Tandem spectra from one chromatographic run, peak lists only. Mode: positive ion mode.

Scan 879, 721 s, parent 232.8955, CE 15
strong (>30%): 107.0594 110.0836 111.0924 118.0642 121.0360 130.0645 133.0843 135.1154 137.0840 152.1058 178.0748 184.1054 187.0973 188.1189 190.1063 190.1306 217.1163

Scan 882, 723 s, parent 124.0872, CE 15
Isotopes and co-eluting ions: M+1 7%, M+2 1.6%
strong (>30%): 124.0887
medium (5-30%): 115.0349 115.1064 115.8674 117.9670 121.1441

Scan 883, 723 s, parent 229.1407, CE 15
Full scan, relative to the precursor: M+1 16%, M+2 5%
strong (>30%): 109.0752 130.0625 148.0589 151.8943 160.1488 173.1076 174.1283 190.1286 196.0809 198.0855 199.1265 202.1312 213.1125 213.8002
medium (5-30%): 134.0732

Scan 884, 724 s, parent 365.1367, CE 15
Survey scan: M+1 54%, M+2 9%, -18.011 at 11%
strong (>30%): 138.9821 146.0822 147.0024 186.9107 223.0559 231.1578 235.1089 310.0981 365.1412

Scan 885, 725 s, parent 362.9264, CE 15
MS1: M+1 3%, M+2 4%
strong (>30%): 195.0006 197.1267 261.1542 267.1768 317.0853 318.2383 323.1265

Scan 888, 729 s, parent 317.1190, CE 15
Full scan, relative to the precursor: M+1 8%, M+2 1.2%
strong (>30%): 118.0776 130.9692 178.1179 190.0633 292.0942 317.1184
medium (5-30%): 134.0692 182.8947 189.0978 252.1175 271.1444

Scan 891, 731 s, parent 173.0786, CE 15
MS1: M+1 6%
strong (>30%): 117.0562 118.0705 120.0805 120.9302 125.8820 135.1064 144.0785 146.1200 147.0677 147.0793 149.9642 159.0922 160.7983 161.1211 164.7968
medium (5-30%): 117.0381 128.9104 142.8663 152.9572 160.0858 165.0660

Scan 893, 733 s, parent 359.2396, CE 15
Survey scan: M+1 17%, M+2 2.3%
strong (>30%): 359.2428
medium (5-30%): 102.0937 225.0088 228.0907 241.2751 257.8888 297.0869 329.3860 330.1329 344.8059
weak (<5%): 257.2983 267.2860 272.1344 313.1810

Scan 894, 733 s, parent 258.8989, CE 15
strong (>30%): 135.1005 174.1164
medium (5-30%): 158.0909 162.0831 240.2722

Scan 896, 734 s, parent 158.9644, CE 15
strong (>30%): 109.9648 115.0549 116.9921 118.0615 119.8489 120.9671 121.0777 122.0720 132.0701 142.0664 144.9954 145.9993 146.8816 152.1664 155.0888 157.0908

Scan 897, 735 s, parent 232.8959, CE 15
strong (>30%): 107.0727 121.0775 123.0569 125.0920 132.0580 144.0810 150.1030 164.0836 171.0354 173.1034 174.1010 174.1294 186.8932 188.1445
medium (5-30%): 118.0681 121.0898 174.0620 219.1547

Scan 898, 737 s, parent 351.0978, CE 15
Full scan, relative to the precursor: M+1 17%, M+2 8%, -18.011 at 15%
strong (>30%): 103.0796 115.0924 148.0870 169.1029 195.0153 195.0915 279.1053 295.0855 308.1191
medium (5-30%): 160.0977

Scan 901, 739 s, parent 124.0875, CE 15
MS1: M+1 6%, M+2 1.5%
strong (>30%): 105.9565 107.0594 108.0960 108.8808 110.1021 118.0918 119.8331

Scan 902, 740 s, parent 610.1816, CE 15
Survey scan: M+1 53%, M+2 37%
strong (>30%): 221.0844 266.9988 281.0518 355.0690
medium (5-30%): 147.0648 222.0824 223.0833 266.9943 267.9996 268.9945 282.0512 283.0445 283.0505 285.0108 326.9686 327.9612 356.0693 356.0762 357.0663 400.9821 610.1862
weak (<5%): 149.0465 207.0316 225.0465 226.9835 250.9643 250.9717 265.0198 284.0476 382.9004 384.9476 401.9837 402.9809 502.5591 595.4584 610.1760

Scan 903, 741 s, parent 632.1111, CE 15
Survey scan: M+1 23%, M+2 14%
strong (>30%): 632.1123
medium (5-30%): 112.0533 114.8934 124.9238 134.9998 136.9622 158.9646 184.8898 204.9610 223.8762 226.9524 234.8912 240.9721 245.8906 307.2126 319.9300 344.8579 345.8562 352.8366 354.3347 372.1736 386.3065 400.2809 476.4434 482.1655 517.3046 527.7138 535.5933 537.0432 545.7549 546.6747 565.8810 572.4964 602.9220 630.4663 630.5943

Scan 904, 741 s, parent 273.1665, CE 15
strong (>30%): 273.1674
medium (5-30%): 118.0657 126.0839 134.0997 150.1051 171.9558 173.0691 190.1349 202.1188 217.0651 217.1298 229.1222 230.0553 231.1028 233.2040 241.7399 242.1242 256.0995

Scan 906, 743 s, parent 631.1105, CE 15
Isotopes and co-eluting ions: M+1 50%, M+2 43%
strong (>30%): 631.1124
medium (5-30%): 104.0269 106.0466 112.0704 113.0964 126.9514 162.0018 196.0709 231.0916 231.1098 258.0766 273.9431 275.9782 282.0079 337.1336 351.2353 363.0333 383.4566 415.4642 419.2201 424.6535 428.7229 437.0982 465.3864 477.3526 479.9754 491.0458 492.2633 495.0811 508.7278 511.2127 512.7128 532.3207 541.4548 542.4554 563.8201

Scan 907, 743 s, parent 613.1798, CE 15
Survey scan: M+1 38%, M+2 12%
strong (>30%): 221.0831 267.0004 355.0640 356.0699 357.0650 358.0699
medium (5-30%): 122.9259 147.0658 149.0425 153.1849 187.0080 222.0831 223.0834 253.9641 268.0006 268.9875 268.9968 281.0532 282.0516 283.0522 329.9641 356.0763 359.0648 362.0243 398.6840 400.9939 401.9843 458.5389 485.3092 490.4444 491.0607 496.5016 498.0494 507.3745 542.9645 591.4547

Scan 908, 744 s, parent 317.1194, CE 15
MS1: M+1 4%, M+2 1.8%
strong (>30%): 317.1162
medium (5-30%): 139.0777 148.1112 181.0830 185.0914 190.1551 246.1177 246.1286 255.2274 281.7056 302.2481

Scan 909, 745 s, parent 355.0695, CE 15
strong (>30%): 121.0721 162.9992 181.0679 188.1322 194.9872 201.1642 218.0814 250.9691 290.7529 291.0977 312.2867 316.2439 331.6557 340.1114 346.8526

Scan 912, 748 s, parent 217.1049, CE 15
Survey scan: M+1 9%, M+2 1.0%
strong (>30%): 121.0889 123.0927 131.0620 132.0851 134.0720 143.0716 148.0860 159.0902 192.8335 201.1077 202.1193 205.0873 205.8125 207.8089 217.1028
medium (5-30%): 108.0689 123.0618 145.0745 146.0712 147.0935 160.8221 190.8945

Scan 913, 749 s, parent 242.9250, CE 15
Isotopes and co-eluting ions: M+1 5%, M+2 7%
strong (>30%): 110.0836 116.0598 120.0809 124.0845 184.0730 184.9577 186.1003 187.9707 199.0973 212.0897 216.0933 226.1546
medium (5-30%): 124.0892 124.8674 168.0760 186.1261 202.1247

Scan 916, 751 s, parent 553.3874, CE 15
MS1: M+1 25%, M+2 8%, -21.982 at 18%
strong (>30%): 313.1806 314.1833 553.3846
medium (5-30%): 119.0873 129.9016 161.7960 186.9993 194.2200 226.9516 230.8095 255.8581 257.9982 271.7272 306.1763 322.3839 342.6945 351.9977 392.1168 393.9515 408.8732 417.0353 424.1587 428.0575 432.5229 442.4780 450.7614 486.1714 486.8988 511.9298 514.4789 523.8049 535.4017 535.4724 536.2158 540.5359 543.5046

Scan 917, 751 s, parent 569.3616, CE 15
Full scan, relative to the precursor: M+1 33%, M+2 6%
strong (>30%): 569.3564
medium (5-30%): 184.2160 186.9634 239.1457 241.2034 244.8868 246.1669 254.0744 256.1101 284.1913 296.9774 364.9259 366.7799 380.3846 381.1441 382.4244 384.1040 399.3036 405.7151 426.4082 430.8571 431.8829 434.9087 440.4020 451.1402 459.3022 467.5089 468.1888 485.0812 508.8125 525.7476 535.3631 540.9286 558.2623 558.8047 565.1711

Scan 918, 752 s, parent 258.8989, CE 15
strong (>30%): 102.0368 106.0654 140.0487 143.0061 156.0804 165.0874 199.1204 203.1538 204.1385 204.1760 205.1496 220.1053 231.1959

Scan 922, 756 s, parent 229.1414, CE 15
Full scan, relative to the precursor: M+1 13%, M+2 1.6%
strong (>30%): 109.0761 116.0499 134.0975 141.0731 148.0865 150.0535 161.0824 171.0920 173.1114 174.1310 179.0638 184.0859 189.1213 200.1147 213.1131 214.1158 217.1107 229.1421

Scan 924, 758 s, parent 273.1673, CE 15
strong (>30%): 105.0720 145.0862 148.1122 175.0982 176.1454 192.1220 203.1341 205.0912 217.1408 273.1657
medium (5-30%): 129.0680 144.0846 216.1148 220.1708 225.1287

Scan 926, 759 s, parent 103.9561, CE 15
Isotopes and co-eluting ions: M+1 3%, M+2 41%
strong (>30%): 100.2865 100.6387 100.9415

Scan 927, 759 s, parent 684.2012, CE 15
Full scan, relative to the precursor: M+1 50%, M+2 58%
strong (>30%): 207.0320 221.0833 267.0008 341.0172 342.0138 355.0680 356.0661 429.0908
medium (5-30%): 147.0663 160.8196 199.0341 208.0318 222.0823 225.0417 275.8844 281.0549 313.6956 324.9863 341.7607 343.0224 361.0168 363.6956 373.1275 375.2029 390.9498 400.9851 401.9837 430.0953 431.0823 431.0954 432.0834 449.1524 489.0482 597.2021 609.2145 663.0785

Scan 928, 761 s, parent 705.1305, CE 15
strong (>30%): 551.8525 705.1238
medium (5-30%): 106.9487 111.0817 158.9646 162.9964 171.0629 226.9520 230.0001 236.9321 242.9590 266.8413 308.9957 336.9214 357.8237 359.9344 365.2664 385.7899 463.3863 471.6512 476.0327 480.0705 487.7210 520.6635 537.2640 551.3386 552.1163 552.4063 569.1854 572.4330 588.6835 596.2588 605.8438 612.6776 635.9414 695.9737

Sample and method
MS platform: Waters SYNAPT G2-S
